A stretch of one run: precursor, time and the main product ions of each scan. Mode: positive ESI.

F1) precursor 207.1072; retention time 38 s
- 132.068 23
- 133.074 12
- 143.063 13
- 145.076 100
- 146.081 24
- 147.056 24
- 148.060 12
- 156.072 11
- 159.093 17
- 160.095 17
- 161.069 20
- 171.055 21
- 189.102 18
- 205.134 11

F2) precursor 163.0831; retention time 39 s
- 92.048 6
- 118.063 1
- 119.060 13
- 120.063 1
- 145.077 100
- 146.079 10
- 163.086 1

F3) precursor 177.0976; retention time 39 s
- 92.049 1
- 104.048 2
- 118.053 2
- 119.060 5
- 131.060 28
- 132.067 13
- 133.073 2
- 144.067 1
- 145.076 7
- 146.083 3
- 157.076 2
- 158.083 2
- 159.093 100
- 160.095 9

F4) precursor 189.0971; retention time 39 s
- 104.047 5
- 119.059 2
- 131.060 100
- 132.067 14
- 133.072 1
- 145.076 42
- 146.079 2
- 171.091 1
- 173.072 62
- 174.075 5

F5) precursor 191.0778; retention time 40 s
- 104.048 5
- 119.060 1
- 131.061 100
- 132.065 13
- 145.076 46
- 146.079 4
- 173.072 61
- 174.075 8

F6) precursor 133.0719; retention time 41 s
- 68.013 4
- 85.998 3
- 92.047 14
- 93.053 12
- 103.978 3
- 104.909 5
- 111.852 5
- 118.054 12
- 119.054 5
- 125.076 7
- 131.058 11
- 133.074 100

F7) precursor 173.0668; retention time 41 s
- 69.011 2
- 92.045 7
- 92.064 2
- 104.049 8
- 118.065 3
- 119.058 5
- 120.064 2
- 131.060 100
- 132.064 9
- 145.075 35
- 146.084 6
- 151.013 3
- 159.091 19
- 160.088 3

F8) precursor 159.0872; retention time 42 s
- 98.976 16
- 104.049 7
- 113.069 8
- 118.051 9
- 119.059 7
- 125.087 7
- 131.059 55
- 132.067 20
- 133.034 9
- 133.074 12
- 143.063 7
- 156.064 7
- 157.079 9
- 159.091 100

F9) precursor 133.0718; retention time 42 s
- 49.901 6
- 66.927 8
- 81.035 6
- 92.047 15
- 106.065 8
- 118.051 13
- 131.059 8
- 133.075 100

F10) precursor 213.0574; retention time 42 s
- 109.990 12
- 114.948 16
- 114.967 15
- 117.928 13
- 131.062 13
- 131.955 25
- 132.959 100
- 142.951 49
- 149.962 24
- 150.966 26
- 154.023 14
- 173.958 13
- 173.990 14
- 178.123 13

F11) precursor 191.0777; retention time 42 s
- 92.048 2
- 104.049 7
- 119.061 3
- 131.061 100
- 132.065 12
- 145.077 42
- 146.080 4
- 173.072 39
- 173.108 2
- 174.075 5

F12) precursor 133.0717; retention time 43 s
- 58.958 6
- 68.910 5
- 91.040 10
- 92.049 16
- 93.059 6
- 102.032 7
- 103.974 4
- 104.051 3
- 105.053 7
- 107.054 6
- 112.134 9
- 118.052 14
- 131.065 9
- 133.075 100

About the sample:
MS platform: impact
Study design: Marine sea surface water and sea spray aerosol samples were collected over a period of weeks in a mesocosm-type study (CAICE). Surface water was extracted on C18 or carbon (CARB) solid-phase filters and compared with aerosol samples by LC-MS.
Run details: material: sea spray aerosol; method: injection 10 uL; extract: aerosol headspace collection
Data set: CAICE CARB C18 Aerosol Headspace Samples Maxis Impact LCMS Runs
Accession: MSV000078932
